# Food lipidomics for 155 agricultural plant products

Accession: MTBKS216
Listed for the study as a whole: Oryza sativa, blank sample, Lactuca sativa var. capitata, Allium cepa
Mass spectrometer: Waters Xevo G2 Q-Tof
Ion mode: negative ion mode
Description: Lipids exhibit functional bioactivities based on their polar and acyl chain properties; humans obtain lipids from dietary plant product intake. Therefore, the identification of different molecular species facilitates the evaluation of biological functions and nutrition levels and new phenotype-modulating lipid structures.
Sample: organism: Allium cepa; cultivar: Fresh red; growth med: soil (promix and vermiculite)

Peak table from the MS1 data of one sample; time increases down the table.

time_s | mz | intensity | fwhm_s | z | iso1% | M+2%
7 | 322.711 | 8.7e2 | 2 | - | - | -
12 | 219.846 | 1.2e3 | 9 | - | - | -
13 | 206.968 | 8.8e2 | 3 | - | - | -
14 | 280.846 | 2.0e3 | 1 | - | - | -
14 | 396.849 | 1.4e3 | 2 | - | - | -
14 | 398.847 | 1.0e3 | 2 | - | - | -
14 | 382.851 | 4.3e3 | 2 | - | - | -
14 | 162.938 | 1.0e3 | 5 | - | - | -
14 | 341.110 | 4.4e3 | 4 | - | - | -
14 | 609.151 | 1.7e3 | 7 | 1 | 39 | -
15 | 325.093 | 2.5e3 | 4 | 1 | 15 | -
15 | 355.103 | 9.6e3 | 5 | 1 | 16 | -
15 | 136.973 | 5.3e3 | 7 | - | - | -
15 | 120.996 | 2.4e3 | 3 | - | - | -
15 | 152.969 | 1.3e3 | 6 | - | - | -
16 | 329.106 | 1.1e3 | 6 | - | - | -
17 | 245.010 | 1.3e3 | 3 | - | - | -
17 | 433.212 | 1.3e3 | 4 | - | - | -
17 | 312.123 | 2.9e3 | 5 | - | - | -
17 | 887.467 | 1.8e3 | 8 | - | - | -
17 | 142.998 | 4.6e3 | 4 | - | - | -
17 | 112.987 | 3.3e3 | 3 | - | - | -
17 | 193.050 | 1.6e3 | 4 | - | - | -
18 | 173.009 | 6.5e3 | 4 | - | - | -
18 | 380.855 | 1.4e3 | 3 | - | - | -
18 | 888.473 | 9.7e2 | 8 | - | - | -
19 | 174.016 | 1.9e3 | 6 | - | - | -
19 | 933.469 | 1.1e3 | 6 | - | - | -
19 | 193.017 | 9.7e2 | 4 | - | - | -
19 | 280.846 | 9.4e2 | 4 | - | - | -
19 | 625.137 | 8.9e2 | 7 | 1 | 31 | -
19 | 278.849 | 8.8e2 | 1 | - | - | -
19 | 158.994 | 9.0e2 | 7 | - | - | -
20 | 313.108 | 2.9e3 | 7 | - | - | -
20 | 249.008 | 2.2e3 | 8 | - | - | -
20 | 625.148 | 9.1e2 | 2 | - | - | -
20 | 463.088 | 1.1e3 | 6 | 1 | 35 | -
21 | 769.403 | 2.1e3 | 7 | 1 | 50 | -
21 | 373.007 | 9.9e2 | 3 | - | - | -
21 | 100.933 | 8.8e2 | 4 | - | - | -
